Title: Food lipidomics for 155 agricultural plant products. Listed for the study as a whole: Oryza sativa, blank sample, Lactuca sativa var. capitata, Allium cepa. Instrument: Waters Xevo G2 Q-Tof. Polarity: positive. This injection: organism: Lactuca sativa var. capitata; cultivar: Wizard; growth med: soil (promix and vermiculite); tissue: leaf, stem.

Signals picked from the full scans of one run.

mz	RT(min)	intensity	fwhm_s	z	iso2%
627.461	2.52	3.9e2	8	-	-
645.418	2.53	8.5e2	10	-	-
582.413	2.53	5.5e2	12	-	-
644.478	2.53	4.2e2	6	-	-
167.108	2.55	1.3e3	9	-	-
617.417	2.55	1.1e3	7	-	-
758.474	2.55	1.1e3	5	-	-
752.470	2.55	7.4e2	6	-	-
826.544	2.55	7.1e2	6	-	-
581.385	2.55	5.4e2	9	-	-
600.306	2.58	6.6e2	5	-	-
339.287	2.58	5.1e2	5	-	-
562.374	2.58	4.8e2	6	-	-
415.300	2.60	1.4e3	9	-	-
582.389	2.60	6.1e2	10	-	-
1082.569	2.60	3.9e2	10	-	-
831.530	2.60	3.3e2	7	-	-
825.550	2.62	1.2e3	10	-	-
147.932	2.62	6.0e2	24	-	-
821.550	2.64	4.0e2	7	-	-
328.318	2.67	6.3e2	5	-	-
271.271	2.67	4.5e2	13	-	-
773.503	2.68	6.7e2	6	-	-
301.223	2.68	5.9e2	6	-	-
301.209	2.68	4.8e2	9	-	-
379.267	2.68	4.8e2	5	-	-
199.173	2.68	3.2e2	10	-	-
645.414	2.70	6.1e2	6	-	-
445.309	2.70	6.0e2	9	-	-
163.147	2.70	4.9e2	4	-	-
991.570	2.70	4.8e2	6	-	-
227.204	2.70	3.4e2	5	-	-
601.690	2.70	3.1e2	6	-	-
175.148	2.72	1.4e3	6	-	-
617.424	2.72	7.9e2	4	-	-
367.261	2.72	7.5e2	6	-	-
968.589	2.72	6.1e2	4	1	-
618.412	2.72	5.8e2	5	-	-
190.960	2.73	5.8e2	10	-	-
975.567	2.73	4.3e2	6	-	-
848.583	2.73	3.5e2	8	-	-
328.320	2.75	6.7e2	8	-	-
810.525	2.77	6.0e2	5	1	-
807.517	2.77	3.8e2	5	-	-
765.501	2.79	5.8e2	6	-	-
188.958	2.79	5.4e2	19	-	-
784.467	2.79	3.8e2	6	-	-
585.429	2.82	1.4e3	8	-	-
566.409	2.82	6.6e2	10	-	-
828.551	2.82	5.1e2	9	-	-
227.167	2.83	5.5e2	4	-	-
245.196	2.83	4.7e2	4	-	-
660.488	2.83	3.0e2	5	-	-
830.559	2.84	9.7e2	8	1	-
420.791	2.84	9.4e2	6	-	-
198.186	2.84	7.9e2	4	-	-
193.165	2.84	7.2e2	7	-	-
988.596	2.84	4.8e2	9	-	-
820.528	2.84	3.8e2	6	-	-
1073.216	2.85	4.7e2	6	-	-
440.786	2.85	4.4e2	7	-	-
349.258	2.85	4.3e2	8	-	-
432.787	2.87	1.0e3	7	-	-
601.314	2.87	8.3e2	3	-	-
520.359	2.87	5.7e2	4	-	-
748.488	2.87	4.6e2	7	-	-
764.506	2.87	4.2e2	7	-	-
772.503	2.87	3.9e2	7	-	-
521.360	2.87	3.2e2	6	-	-
970.609	2.88	1.3e3	8	1	-
441.795	2.88	1.1e3	8	-	-
413.278	2.88	9.4e2	5	-	-
840.527	2.88	7.0e2	5	-	-
492.350	2.88	6.0e2	8	-	-
777.499	2.88	5.1e2	8	-	-
659.469	2.88	4.6e2	14	-	-
812.560	2.90	6.7e2	7	-	-
170.130	2.90	6.2e2	29	-	-
434.793	2.90	5.0e2	5	-	-
840.541	2.91	7.3e2	6	-	-
795.531	2.92	7.2e2	6	-	-
690.504	2.92	6.7e2	13	-	-
413.271	2.92	5.0e2	7	-	-
852.564	2.94	5.6e2	4	-	-
850.532	2.94	5.1e2	8	-	-
712.501	2.94	4.3e2	6	-	-
755.528	2.94	3.5e2	8	-	-
847.555	2.94	3.0e2	10	-	-
866.594	2.96	9.1e2	6	-	-
755.502	2.96	7.3e2	5	-	-
834.562	2.96	4.5e2	6	-	-
847.569	2.96	4.4e2	7	-	-
432.798	2.96	3.8e2	5	-	-
660.483	2.96	3.1e2	8	-	-
379.265	2.97	1.5e3	5	-	-
812.545	2.97	1.5e3	8	1	-
794.543	2.97	9.6e2	11	-	-
823.567	2.97	8.9e2	4	-	-
902.603	2.97	8.4e2	6	-	-
830.527	2.97	7.3e2	14	-	-
